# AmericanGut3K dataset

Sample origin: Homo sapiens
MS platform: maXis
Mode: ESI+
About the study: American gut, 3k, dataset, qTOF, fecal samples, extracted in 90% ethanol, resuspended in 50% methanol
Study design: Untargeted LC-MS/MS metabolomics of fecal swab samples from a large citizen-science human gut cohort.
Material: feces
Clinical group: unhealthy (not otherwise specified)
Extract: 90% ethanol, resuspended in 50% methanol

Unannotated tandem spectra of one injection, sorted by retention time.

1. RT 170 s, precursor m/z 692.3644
x = [167.0726, 183.0672, 184.0755, 185.0790, 278.1174, 279.1205, 280.1226, 415.2540]
I = [0.02, 0.03, 0.46, 0.06, 1.00, 0.21, 0.02, 0.01]

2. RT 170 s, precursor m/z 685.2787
x = [89.0589, 133.0858, 156.0117, 177.1123, 221.1364, 271.0306, 273.2161, 415.2534, 416.2572, 417.2555]
I = [0.18, 0.23, 0.07, 0.10, 0.03, 0.11, 0.03, 1.00, 0.20, 0.04]

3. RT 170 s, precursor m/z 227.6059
x = [145.0171, 161.0657, 163.0274, 181.0379, 181.0747, 183.0787, 189.0451, 199.0878, 205.0915, 207.0525]
I = [0.24, 0.44, 0.30, 0.10, 0.31, 0.47, 0.33, 0.50, 1.00, 0.32]

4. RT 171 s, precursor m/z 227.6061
x = [145.0170, 161.0648, 163.0294, 181.0391, 181.0789, 183.0785, 189.0447, 199.0862, 205.0917, 207.0544]
I = [0.35, 0.48, 0.23, 0.12, 0.13, 0.63, 0.22, 0.23, 1.00, 0.46]

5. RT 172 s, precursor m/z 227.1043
x = [127.0061, 139.0501, 145.0167, 161.0666, 163.0315, 183.0785, 189.0461, 205.0922, 207.0552, 227.1042]
I = [0.01, 0.02, 0.04, 0.09, 0.02, 0.08, 0.02, 0.10, 0.03, 1.00]

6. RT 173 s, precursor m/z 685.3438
x = [89.0578, 133.0836, 205.0942, 481.2622, 482.2689, 503.3037, 525.2839, 682.3846, 683.3892, 685.3456]
I = [0.04, 0.05, 0.04, 0.28, 0.14, 0.09, 0.07, 0.11, 0.07, 1.00]

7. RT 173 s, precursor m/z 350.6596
x = [116.0747, 129.1001, 163.0280, 187.0884, 249.1189, 271.1280, 292.6823, 304.1749, 349.0862, 350.6590]
I = [0.07, 0.14, 0.14, 0.07, 0.29, 0.15, 0.07, 0.07, 0.07, 1.00]

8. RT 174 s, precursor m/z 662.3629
x = [89.0552, 126.0552, 138.0549, 186.0743, 204.0865, 205.0891, 459.2756, 460.2920, 503.3074, 603.0888]
I = [0.04, 0.23, 0.05, 0.07, 1.00, 0.09, 0.42, 0.07, 0.05, 0.04]

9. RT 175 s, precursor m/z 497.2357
x = [133.0826, 173.0785, 177.1176, 205.0969, 249.1178, 249.1679, 267.1112, 305.1551, 357.1831, 497.2361]
I = [0.01, 0.01, 0.01, 0.01, 0.01, 0.01, 0.01, 0.01, 0.01, 1.00]

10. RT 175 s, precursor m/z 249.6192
x = [145.0157, 161.0656, 163.0271, 183.0773, 189.0439, 196.0837, 205.0918, 207.0539, 227.1034, 233.0695]
I = [0.21, 0.27, 0.10, 0.23, 0.23, 0.09, 0.41, 0.47, 1.00, 0.30]

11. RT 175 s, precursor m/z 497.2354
x = [133.0875, 136.0773, 207.0513, 263.1168, 302.1082, 321.1883, 437.2573, 446.6824, 495.2440, 497.2358]
I = [0.01, 0.01, 0.01, 0.01, 0.01, 0.01, 0.01, 0.01, 0.02, 1.00]

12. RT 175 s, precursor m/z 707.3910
x = [204.0859, 207.0530, 227.1054, 233.0688, 249.1174, 250.1197, 277.0965, 478.2540, 478.7595, 497.2260]
I = [0.01, 0.01, 0.04, 0.02, 1.00, 0.06, 0.01, 0.11, 0.05, 0.01]

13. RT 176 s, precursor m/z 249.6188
x = [139.0532, 145.0172, 161.0654, 163.0276, 183.0779, 189.0443, 205.0912, 207.0536, 227.1046, 233.0695]
I = [0.16, 0.21, 0.40, 0.30, 0.31, 0.28, 0.49, 0.48, 1.00, 0.52]

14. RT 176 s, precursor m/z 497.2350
x = [98.0565, 249.1142, 266.2635, 309.9117, 437.2355, 459.2838, 479.0477, 494.3202, 495.2406, 497.2356]
I = [0.01, 0.01, 0.01, 0.01, 0.06, 0.01, 0.01, 0.01, 0.45, 1.00]

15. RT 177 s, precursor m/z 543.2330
x = [207.0547, 234.0719, 251.0764, 252.0844, 277.0572, 277.0990, 365.1581, 384.1310, 497.2288, 498.2331]
I = [0.12, 0.13, 0.11, 0.06, 0.05, 0.14, 0.08, 0.06, 1.00, 0.32]

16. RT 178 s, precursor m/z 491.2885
x = [89.0586, 103.0370, 133.0847, 147.0683, 177.1123, 221.1370, 437.2308, 473.2534, 474.2543, 491.2917]
I = [0.16, 0.36, 0.38, 0.14, 0.13, 0.17, 0.16, 1.00, 0.35, 0.29]

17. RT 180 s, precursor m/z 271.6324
x = [145.0171, 161.0650, 163.0283, 189.0430, 205.0897, 207.0541, 227.1048, 233.0688, 249.1170, 251.0800]
I = [0.21, 0.21, 0.29, 0.18, 0.23, 0.55, 0.28, 0.27, 1.00, 0.41]

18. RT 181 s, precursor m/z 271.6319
x = [161.0650, 163.0272, 183.0785, 189.0444, 205.0910, 207.0548, 227.1048, 233.0690, 249.1181, 251.0803]
I = [0.31, 0.27, 0.18, 0.25, 0.26, 0.57, 0.29, 0.32, 1.00, 0.55]

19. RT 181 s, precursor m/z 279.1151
x = [86.0951, 120.0794, 138.0342, 147.0378, 167.0745, 176.9839, 182.0583, 184.0763, 235.0941, 279.1168]
I = [0.36, 0.41, 0.28, 0.71, 0.26, 0.17, 0.44, 1.00, 0.20, 0.67]

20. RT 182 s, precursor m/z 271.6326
x = [145.0182, 161.0641, 183.0802, 189.0446, 207.0533, 218.0990, 227.1036, 233.0704, 249.1177, 251.0803]
I = [0.17, 0.26, 0.17, 0.25, 0.40, 0.20, 0.44, 0.34, 1.00, 0.42]

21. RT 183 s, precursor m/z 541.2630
x = [167.0929, 457.2420, 481.2018, 481.2621, 482.2641, 538.2321, 538.2709, 538.9990, 539.2653, 541.2602]
I = [0.01, 0.02, 0.01, 0.12, 0.03, 0.01, 0.02, 0.01, 1.00, 0.97]

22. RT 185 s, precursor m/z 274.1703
x = [80.0546, 89.0589, 102.0682, 111.0732, 124.0799, 133.0845, 146.0946, 155.0986, 177.1138, 221.1334]
I = [0.23, 0.91, 0.21, 0.09, 0.20, 1.00, 0.21, 0.24, 0.31, 0.08]

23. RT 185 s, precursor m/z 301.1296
x = [143.1162, 147.0367, 160.0464, 179.0021, 182.0605, 204.0728, 205.0148, 248.0389, 257.1042, 301.1299]
I = [0.31, 0.25, 0.44, 0.24, 0.48, 0.35, 0.35, 0.25, 0.38, 1.00]

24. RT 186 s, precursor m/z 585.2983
x = [86.0049, 240.1117, 296.1386, 409.7313, 525.2853, 526.2899, 583.2940]
I = [0.02, 0.02, 0.02, 0.02, 0.09, 0.03, 1.00]

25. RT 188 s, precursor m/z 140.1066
x = [84.0759, 97.1019, 111.0672, 112.0755, 116.9646, 123.0823, 140.1069]
I = [0.06, 0.05, 0.04, 0.12, 0.07, 0.10, 1.00]

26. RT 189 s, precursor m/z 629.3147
x = [133.0915, 187.0283, 189.0463, 262.1261, 315.1552, 315.6579, 439.1021, 505.6763, 514.1603, 629.3143]
I = [0.01, 0.01, 0.01, 0.01, 0.03, 0.02, 0.01, 0.01, 0.01, 1.00]

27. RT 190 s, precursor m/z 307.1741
x = [89.0587, 90.0645, 133.0862, 144.0776, 166.0900, 177.1108, 182.0798, 188.1044, 193.0643, 221.1395]
I = [1.00, 0.08, 0.39, 0.34, 0.38, 0.19, 0.08, 0.21, 0.10, 0.09]

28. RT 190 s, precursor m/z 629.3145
x = [210.9042, 233.0786, 255.1461, 315.1568, 315.6578, 342.1342, 412.2624, 521.5494, 627.3174, 629.3150]
I = [0.01, 0.01, 0.01, 0.04, 0.01, 0.01, 0.01, 0.01, 0.07, 1.00]

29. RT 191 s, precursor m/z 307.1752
x = [89.0586, 133.0885, 144.0749, 166.0908, 175.0957, 177.1136, 188.1015, 193.0601, 221.1422, 307.1714]
I = [1.00, 0.33, 0.59, 0.47, 0.15, 0.18, 0.20, 0.11, 0.13, 0.42]

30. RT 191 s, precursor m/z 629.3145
x = [315.1601, 316.1658, 390.1218, 569.3121, 570.3191, 571.3198, 581.1505, 627.2551, 627.3192, 629.3152]
I = [0.04, 0.01, 0.01, 0.08, 0.01, 0.01, 0.01, 0.02, 0.52, 1.00]

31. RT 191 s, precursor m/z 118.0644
x = [91.0502, 92.0566, 118.0650]
I = [0.02, 0.03, 1.00]

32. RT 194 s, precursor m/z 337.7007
x = [89.0586, 133.0858, 144.0777, 166.0899, 177.1115, 188.1032, 210.1158, 251.0789, 315.1574, 329.1862]
I = [1.00, 0.55, 0.55, 0.45, 0.19, 0.34, 0.31, 0.16, 0.40, 0.29]

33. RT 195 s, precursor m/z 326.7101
x = [89.0588, 133.0847, 136.0762, 155.0994, 164.0704, 165.0740, 177.1131, 182.0819, 183.0857, 221.1382]
I = [0.95, 0.60, 0.37, 0.20, 0.81, 0.17, 0.44, 1.00, 0.15, 0.19]

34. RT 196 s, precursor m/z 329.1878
x = [80.0513, 89.0586, 90.0610, 107.0708, 133.0845, 134.0868, 144.0778, 152.0774, 166.0875, 188.1043]
I = [0.20, 1.00, 0.16, 0.13, 0.29, 0.14, 0.56, 0.10, 0.22, 0.33]

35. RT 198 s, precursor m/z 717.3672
x = [89.0613, 303.1346, 461.1169, 463.2071, 538.7798, 556.1515, 560.7834, 623.2472, 715.3755, 717.3694]
I = [0.01, 0.01, 0.01, 0.01, 0.01, 0.01, 0.01, 0.01, 0.05, 1.00]

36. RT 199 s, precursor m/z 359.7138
x = [89.0590, 133.0846, 144.0773, 166.0900, 177.1115, 188.1032, 210.1161, 221.1376, 232.1295, 351.2000]
I = [1.00, 0.61, 0.48, 0.64, 0.34, 0.51, 0.33, 0.12, 0.23, 0.36]

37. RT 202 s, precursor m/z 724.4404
x = [87.0424, 89.0594, 131.0688, 133.0848, 177.1115, 221.1381, 265.1647, 309.1925, 353.2104, 724.4414]
I = [0.18, 0.86, 0.15, 1.00, 0.52, 0.14, 0.13, 0.18, 0.19, 0.62]

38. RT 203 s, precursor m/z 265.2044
x = [88.0754, 126.0927, 173.1314, 198.1573, 206.1751, 207.1595, 235.1767, 244.1819, 256.1833, 265.2033]
I = [0.04, 0.04, 0.04, 0.09, 0.05, 0.16, 0.35, 0.36, 0.04, 1.00]

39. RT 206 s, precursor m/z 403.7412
x = [89.0589, 133.0850, 144.0764, 166.0887, 177.1115, 188.1036, 210.1166, 221.1388, 384.2372, 395.2296]
I = [1.00, 0.90, 0.37, 0.53, 0.42, 0.29, 0.45, 0.23, 0.40, 0.72]

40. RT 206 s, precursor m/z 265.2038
x = [152.1058, 157.0939, 198.1575, 200.1447, 207.1626, 214.1703, 235.1760, 244.1800, 245.1858, 265.2035]
I = [0.03, 0.05, 0.16, 0.03, 0.08, 0.06, 0.34, 0.43, 0.06, 1.00]

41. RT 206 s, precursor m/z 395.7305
x = [89.0583, 131.0732, 133.0846, 144.0761, 166.0922, 177.1125, 188.1047, 210.1158, 221.1351, 232.1279]
I = [1.00, 0.11, 0.53, 0.34, 0.30, 0.35, 0.20, 0.19, 0.12, 0.17]

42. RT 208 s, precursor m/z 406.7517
x = [80.0538, 89.0587, 102.0675, 124.0802, 133.0860, 146.0944, 155.0982, 168.1072, 177.1123, 199.1255]
I = [0.12, 1.00, 0.16, 0.20, 0.84, 0.13, 0.24, 0.07, 0.56, 0.15]

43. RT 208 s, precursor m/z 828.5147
x = [87.0446, 89.0592, 133.0847, 175.0956, 177.1151, 811.4894, 812.4855, 812.5305, 813.5143, 828.5198]
I = [0.07, 0.28, 0.30, 0.05, 0.06, 0.14, 0.04, 0.03, 0.04, 1.00]

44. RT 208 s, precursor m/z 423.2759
x = [89.0590, 133.0864, 166.0906, 177.1111, 188.1033, 199.1250, 221.1390, 243.1528, 406.2516, 417.2412]
I = [0.77, 1.00, 0.25, 0.78, 0.25, 0.23, 0.52, 0.30, 0.24, 0.43]

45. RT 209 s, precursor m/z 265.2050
x = [88.0758, 112.1110, 143.0844, 198.1585, 206.1703, 207.1632, 214.1723, 235.1753, 244.1805, 265.2047]
I = [0.10, 0.03, 0.02, 0.14, 0.04, 0.11, 0.04, 0.32, 0.49, 1.00]

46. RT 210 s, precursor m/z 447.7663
x = [89.0585, 133.0857, 144.0776, 166.0900, 177.1126, 188.1049, 210.1160, 221.1388, 439.2534, 439.7533]
I = [0.85, 1.00, 0.21, 0.38, 0.44, 0.35, 0.35, 0.23, 0.64, 0.25]

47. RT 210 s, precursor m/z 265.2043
x = [88.0754, 198.1545, 206.1716, 207.1619, 215.1774, 235.1758, 244.1817, 245.1832, 256.1988, 265.2049]
I = [0.05, 0.05, 0.05, 0.12, 0.06, 0.29, 0.38, 0.03, 0.03, 1.00]

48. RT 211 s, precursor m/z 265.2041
x = [88.0756, 126.0936, 198.1572, 207.1602, 215.1809, 235.1778, 244.1813, 245.1852, 256.2014, 265.2044]
I = [0.02, 0.01, 0.04, 0.07, 0.01, 0.15, 0.21, 0.02, 0.02, 1.00]

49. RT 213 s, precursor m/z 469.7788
x = [89.0589, 133.0846, 144.0781, 166.0881, 177.1114, 210.1140, 221.1379, 450.2747, 461.2689, 461.7770]
I = [1.00, 0.81, 0.30, 0.28, 0.24, 0.25, 0.35, 0.28, 0.56, 0.24]

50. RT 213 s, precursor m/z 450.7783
x = [80.0539, 89.0589, 102.0667, 124.0789, 133.0856, 146.0973, 155.0992, 177.1119, 199.1251, 221.1369]
I = [0.29, 1.00, 0.10, 0.20, 0.96, 0.08, 0.35, 0.74, 0.25, 0.22]

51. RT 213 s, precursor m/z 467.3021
x = [89.0599, 133.0850, 166.0894, 177.1108, 221.1398, 232.1292, 265.1664, 450.2787, 458.7837, 461.2695]
I = [1.00, 0.96, 0.24, 0.57, 0.37, 0.34, 0.24, 0.37, 0.25, 0.57]

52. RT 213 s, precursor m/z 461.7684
x = [89.0588, 90.0657, 133.0862, 144.0770, 155.0992, 166.0897, 177.1124, 188.1028, 210.1184, 221.1386]
I = [1.00, 0.11, 0.75, 0.15, 0.12, 0.17, 0.39, 0.17, 0.14, 0.16]

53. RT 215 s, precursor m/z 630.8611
x = [89.0609, 133.0859, 177.1118, 349.1855, 611.8601, 619.8719, 620.3754, 622.3516, 622.8504, 630.8562]
I = [0.80, 0.77, 0.40, 0.27, 0.29, 0.42, 0.34, 1.00, 0.47, 0.98]

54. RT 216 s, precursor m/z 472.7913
x = [87.0446, 89.0584, 90.0612, 124.0799, 133.0864, 155.1001, 177.1136, 199.1253, 221.1380, 243.1495]
I = [0.19, 0.94, 0.13, 0.15, 1.00, 0.23, 0.66, 0.42, 0.17, 0.14]

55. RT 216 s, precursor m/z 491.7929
x = [89.0583, 133.0843, 166.0899, 177.1122, 188.1012, 193.0499, 210.1191, 480.8036, 483.2836, 483.7802]
I = [1.00, 0.90, 0.54, 0.72, 0.49, 0.59, 0.45, 0.40, 0.64, 0.56]

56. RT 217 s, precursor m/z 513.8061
x = [89.0586, 133.0853, 144.0770, 166.0909, 177.1114, 188.1019, 503.3118, 505.2930, 505.7903, 506.2990]
I = [0.78, 1.00, 0.19, 0.35, 0.38, 0.24, 0.25, 0.56, 0.37, 0.22]

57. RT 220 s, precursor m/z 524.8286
x = [89.0591, 133.0862, 144.0777, 166.0906, 177.1119, 199.1263, 221.1367, 254.1458, 265.1647, 523.2718]
I = [0.92, 1.00, 0.17, 0.22, 0.78, 0.26, 0.33, 0.16, 0.25, 0.29]

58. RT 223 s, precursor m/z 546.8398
x = [87.0423, 89.0585, 133.0850, 144.0761, 177.1119, 199.1245, 210.1159, 221.1390, 232.1322, 538.3276]
I = [0.20, 1.00, 0.98, 0.24, 0.60, 0.21, 0.19, 0.39, 0.24, 0.16]

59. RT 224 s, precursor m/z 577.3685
x = [89.0595, 133.0849, 166.0908, 177.1124, 193.0501, 563.2609, 568.8562, 571.3270, 572.3440, 577.3638]
I = [0.94, 1.00, 0.40, 0.62, 0.82, 0.47, 0.55, 0.55, 0.39, 0.54]

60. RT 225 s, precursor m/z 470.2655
x = [166.0840, 205.1008, 285.1599, 344.1685, 345.1802, 346.1792, 468.2069, 468.2467, 468.3080, 470.2670]
I = [0.11, 0.04, 0.12, 0.19, 0.47, 0.15, 0.04, 0.12, 0.13, 1.00]

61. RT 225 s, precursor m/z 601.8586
x = [89.0580, 133.0859, 166.0891, 177.1123, 254.1446, 276.1554, 590.8658, 591.3758, 593.3480, 601.8596]
I = [0.60, 0.99, 0.30, 0.41, 0.32, 0.28, 0.42, 0.39, 0.43, 1.00]

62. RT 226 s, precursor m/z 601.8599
x = [89.0594, 133.0862, 177.1114, 221.1386, 590.8658, 591.3700, 593.3457, 599.3832, 599.8837, 601.8611]
I = [0.71, 0.58, 0.39, 0.21, 0.35, 0.38, 0.41, 0.36, 0.32, 1.00]

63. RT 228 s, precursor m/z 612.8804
x = [89.0585, 133.0868, 144.0771, 177.1120, 221.1429, 232.1324, 243.1512, 265.1645, 611.3304, 612.8776]
I = [0.96, 1.00, 0.27, 0.77, 0.29, 0.23, 0.25, 0.25, 0.24, 0.28]

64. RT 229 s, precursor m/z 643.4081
x = [89.0590, 133.0867, 166.0932, 177.1130, 254.1402, 634.8938, 635.3936, 637.3698, 637.8794, 643.4120]
I = [1.00, 0.89, 0.24, 0.67, 0.40, 0.61, 0.26, 0.66, 0.25, 0.46]

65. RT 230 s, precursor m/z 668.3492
x = [89.0586, 133.0854, 177.1112, 193.0494, 651.3257, 656.9089, 657.4162, 665.4285, 665.9164, 668.3518]
I = [1.00, 0.91, 0.43, 0.68, 0.31, 0.49, 0.30, 0.38, 0.73, 0.93]

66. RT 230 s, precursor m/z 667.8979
x = [89.0591, 133.0868, 166.0871, 177.1147, 656.9077, 657.4135, 659.3785, 665.4196, 665.9187, 667.8996]
I = [0.46, 0.64, 0.22, 0.23, 0.39, 0.37, 0.26, 0.54, 0.53, 1.00]

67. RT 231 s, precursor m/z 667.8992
x = [89.0594, 133.0846, 166.0892, 177.1124, 193.0506, 199.1215, 221.1393, 656.9082, 665.9193, 667.8948]
I = [0.92, 1.00, 0.24, 0.30, 0.20, 0.16, 0.28, 0.23, 0.20, 0.73]

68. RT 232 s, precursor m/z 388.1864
x = [130.0651, 183.0902, 184.0772, 229.0958, 230.0990, 266.1108, 315.1691, 350.1597, 371.1602, 388.1892]
I = [0.39, 0.41, 1.00, 0.80, 0.11, 0.13, 0.28, 0.11, 0.10, 0.64]

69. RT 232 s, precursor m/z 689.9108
x = [89.0612, 133.0857, 188.1029, 199.1259, 679.4312, 681.3969, 681.9030, 687.4299, 687.9410, 689.9165]
I = [0.24, 0.50, 0.20, 0.13, 0.18, 0.15, 0.34, 0.33, 0.43, 1.00]

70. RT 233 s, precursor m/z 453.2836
x = [80.0540, 89.0562, 133.0866, 144.0750, 146.0986, 155.0983, 166.0888, 177.1119, 221.1411, 232.1293]
I = [0.16, 0.23, 1.00, 0.21, 0.27, 0.21, 0.21, 0.48, 0.44, 0.23]

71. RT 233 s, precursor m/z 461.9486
x = [80.0539, 87.0432, 89.0588, 102.0678, 124.0812, 133.0851, 146.0946, 155.0989, 177.1125, 221.1382]
I = [0.23, 0.17, 0.87, 0.30, 0.24, 1.00, 0.19, 0.25, 0.59, 0.17]

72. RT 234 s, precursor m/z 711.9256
x = [87.0430, 89.0578, 133.0865, 177.1100, 193.0494, 221.1457, 700.9352, 709.4479, 709.9446, 711.9255]
I = [0.28, 0.36, 1.00, 0.48, 0.20, 0.23, 0.27, 0.17, 0.33, 0.81]

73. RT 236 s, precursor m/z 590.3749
x = [115.0750, 166.0857, 285.1600, 343.1657, 344.1730, 345.1780, 468.2476, 469.2528, 470.2649, 590.3772]
I = [0.23, 0.07, 0.19, 1.00, 0.72, 0.64, 0.20, 0.15, 0.31, 0.15]

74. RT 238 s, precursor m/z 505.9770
x = [89.0582, 102.0669, 124.0795, 133.0850, 146.0931, 155.0994, 177.1124, 199.1269, 221.1406, 504.2825]
I = [0.91, 0.24, 0.26, 1.00, 0.17, 0.46, 0.71, 0.36, 0.27, 0.41]

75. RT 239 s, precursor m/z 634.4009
x = [111.0400, 115.0751, 133.0873, 407.2205, 468.2127, 545.9683, 596.3463, 617.3702, 618.3682, 634.4032]
I = [0.23, 1.00, 0.37, 0.17, 0.34, 0.18, 0.18, 0.25, 0.21, 0.98]

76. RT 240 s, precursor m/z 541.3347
x = [89.0588, 124.0807, 133.0865, 144.0774, 155.1007, 166.0934, 177.1119, 188.1077, 210.1187, 221.1399]
I = [1.00, 0.18, 0.96, 0.29, 0.17, 0.19, 0.61, 0.20, 0.21, 0.62]

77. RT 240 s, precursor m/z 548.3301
x = [89.0588, 102.0669, 124.0810, 133.0856, 155.0987, 166.0895, 177.1117, 188.1030, 210.1161, 221.1396]
I = [1.00, 0.13, 0.12, 0.70, 0.23, 0.35, 0.67, 0.21, 0.19, 0.30]

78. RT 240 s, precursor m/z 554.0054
x = [89.0585, 124.0819, 133.0851, 144.0776, 146.0943, 177.1127, 188.1052, 210.1137, 221.1404, 232.1293]
I = [1.00, 0.31, 0.95, 0.26, 0.29, 0.68, 0.38, 0.28, 0.29, 0.29]

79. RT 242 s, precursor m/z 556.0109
x = [87.0434, 89.0584, 124.0792, 133.0865, 146.0967, 155.1003, 177.1120, 188.1042, 199.1251, 210.1184]
I = [0.25, 0.82, 0.42, 1.00, 0.34, 0.30, 0.81, 0.69, 0.39, 0.21]

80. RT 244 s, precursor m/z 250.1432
x = [85.0662, 95.0841, 120.0812, 121.0842, 164.1147, 166.0852, 200.0851, 204.1398, 209.1649, 250.1432]
I = [0.06, 0.06, 0.79, 0.07, 0.07, 1.00, 0.07, 0.15, 0.06, 0.06]

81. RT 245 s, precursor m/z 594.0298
x = [87.0451, 89.0587, 133.0854, 146.0945, 155.0977, 168.1088, 177.1122, 199.1249, 221.1398, 265.1609]
I = [0.15, 0.63, 1.00, 0.20, 0.30, 0.14, 0.64, 0.29, 0.29, 0.13]

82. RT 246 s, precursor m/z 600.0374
x = [87.0425, 89.0589, 102.0669, 103.0400, 133.0846, 146.0939, 155.0995, 177.1120, 199.1269, 254.1429]
I = [0.33, 0.90, 0.36, 0.27, 1.00, 0.25, 0.19, 0.40, 0.31, 0.30]

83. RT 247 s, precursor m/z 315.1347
x = [199.1243, 210.0926, 211.0891, 227.1175, 254.1063, 255.1142, 287.1366, 297.1241, 299.1411, 315.1352]
I = [0.20, 0.33, 0.15, 0.92, 0.18, 0.51, 0.76, 0.83, 0.36, 1.00]

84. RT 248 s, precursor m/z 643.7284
x = [87.0446, 89.0593, 102.0677, 133.0867, 155.1022, 177.1127, 221.1418, 265.1642, 298.1718, 301.8473]
I = [0.39, 0.83, 0.28, 0.82, 0.19, 1.00, 0.29, 0.22, 0.24, 0.21]

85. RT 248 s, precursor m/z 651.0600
x = [80.0542, 89.0589, 124.0803, 133.0849, 177.1125, 188.1058, 199.1287, 221.1383, 243.1468, 265.1623]
I = [0.30, 1.00, 0.27, 0.86, 0.68, 0.18, 0.23, 0.36, 0.24, 0.22]

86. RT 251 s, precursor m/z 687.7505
x = [89.0599, 133.0870, 144.1051, 155.0963, 166.0907, 177.1114, 221.1351, 682.3934, 686.0684, 687.7410]
I = [1.00, 1.00, 0.17, 0.23, 0.25, 0.72, 0.17, 0.19, 0.21, 0.31]

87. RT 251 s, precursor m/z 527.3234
x = [89.0589, 124.0806, 133.0865, 146.0947, 155.0985, 166.0901, 177.1117, 188.1027, 221.1366, 243.1516]
I = [0.88, 0.32, 1.00, 0.25, 0.19, 0.21, 0.46, 0.21, 0.23, 0.19]

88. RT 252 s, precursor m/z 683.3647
x = [89.0594, 133.0839, 194.1206, 204.1016, 220.0943, 266.1019, 303.1712, 319.2069, 329.1882, 391.1864]
I = [0.19, 0.23, 0.25, 0.27, 0.26, 1.00, 0.40, 0.21, 0.19, 0.81]

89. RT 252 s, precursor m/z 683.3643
x = [177.1131, 194.1185, 266.1020, 267.1070, 293.1833, 303.1686, 319.2021, 329.1861, 391.1851, 683.3593]
I = [0.23, 0.27, 0.80, 0.24, 0.25, 0.63, 0.27, 0.30, 1.00, 0.45]

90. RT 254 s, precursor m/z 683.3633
x = [178.0862, 192.1008, 194.1184, 204.0977, 220.0954, 266.1012, 303.1684, 389.1697, 391.1869, 681.3583]
I = [0.18, 0.22, 0.37, 0.11, 0.19, 1.00, 0.37, 0.24, 0.51, 0.15]

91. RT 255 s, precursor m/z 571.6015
x = [89.0585, 124.0793, 133.0866, 146.0941, 155.0956, 166.0888, 177.1122, 199.1263, 210.1149, 221.1379]
I = [0.66, 0.27, 1.00, 0.19, 0.12, 0.12, 0.79, 0.19, 0.15, 0.34]

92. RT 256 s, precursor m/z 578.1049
x = [80.0539, 89.0587, 124.0815, 133.0848, 146.0940, 155.0995, 168.1082, 177.1135, 199.1282, 221.1390]
I = [0.13, 0.74, 0.34, 1.00, 0.21, 0.34, 0.14, 0.53, 0.17, 0.18]

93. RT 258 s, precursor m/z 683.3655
x = [194.1184, 204.1019, 220.0979, 266.1030, 267.1057, 293.1834, 303.1704, 319.1992, 391.1857, 683.3593]
I = [0.54, 0.19, 0.28, 1.00, 0.31, 0.21, 0.49, 0.19, 0.98, 0.43]

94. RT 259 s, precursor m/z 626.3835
x = [89.0595, 124.0820, 133.0841, 168.1088, 177.1105, 243.1496, 541.0064, 622.0327, 623.0337, 624.0319]
I = [0.21, 0.06, 0.24, 0.06, 0.14, 0.09, 0.09, 0.06, 1.00, 0.31]

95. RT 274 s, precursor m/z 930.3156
x = [89.0588, 124.0799, 133.0861, 144.0780, 146.0927, 177.1126, 221.1358, 502.2895, 928.3016, 928.8077]
I = [0.78, 0.27, 1.00, 0.13, 0.18, 0.46, 0.14, 0.30, 0.15, 0.14]

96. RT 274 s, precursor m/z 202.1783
x = [128.9515, 156.1752, 174.1531, 174.1857, 175.1863, 182.9654, 184.1675, 185.2148, 189.0952, 202.1804]
I = [0.04, 0.10, 0.04, 0.70, 0.14, 0.04, 0.31, 0.06, 0.06, 1.00]

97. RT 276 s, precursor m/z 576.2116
x = [80.0546, 87.0431, 89.0585, 102.0662, 124.0800, 133.0850, 146.0932, 155.0979, 168.1066, 177.1122]
I = [0.21, 0.19, 0.79, 0.32, 0.60, 1.00, 0.33, 0.17, 0.19, 0.67]

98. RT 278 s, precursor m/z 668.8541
x = [89.0597, 102.0674, 117.0875, 124.0788, 133.0849, 146.0938, 177.1136, 385.1438, 399.1555, 668.8452]
I = [1.00, 0.34, 0.27, 0.37, 0.98, 0.21, 0.77, 0.22, 0.24, 0.33]

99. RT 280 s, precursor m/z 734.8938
x = [89.0589, 133.0867, 158.1149, 243.1545, 399.1525, 400.1581, 549.3217, 560.3430, 732.4594, 734.8948]
I = [1.00, 0.63, 0.94, 0.43, 0.67, 0.52, 0.45, 0.53, 0.99, 0.50]

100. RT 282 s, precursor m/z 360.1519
x = [143.9264, 214.0636, 216.0736, 217.0843, 243.0928, 323.1447, 334.1400, 343.1163, 344.1169, 360.1486]
I = [0.07, 0.07, 0.12, 0.10, 0.18, 0.06, 0.06, 0.09, 0.09, 1.00]
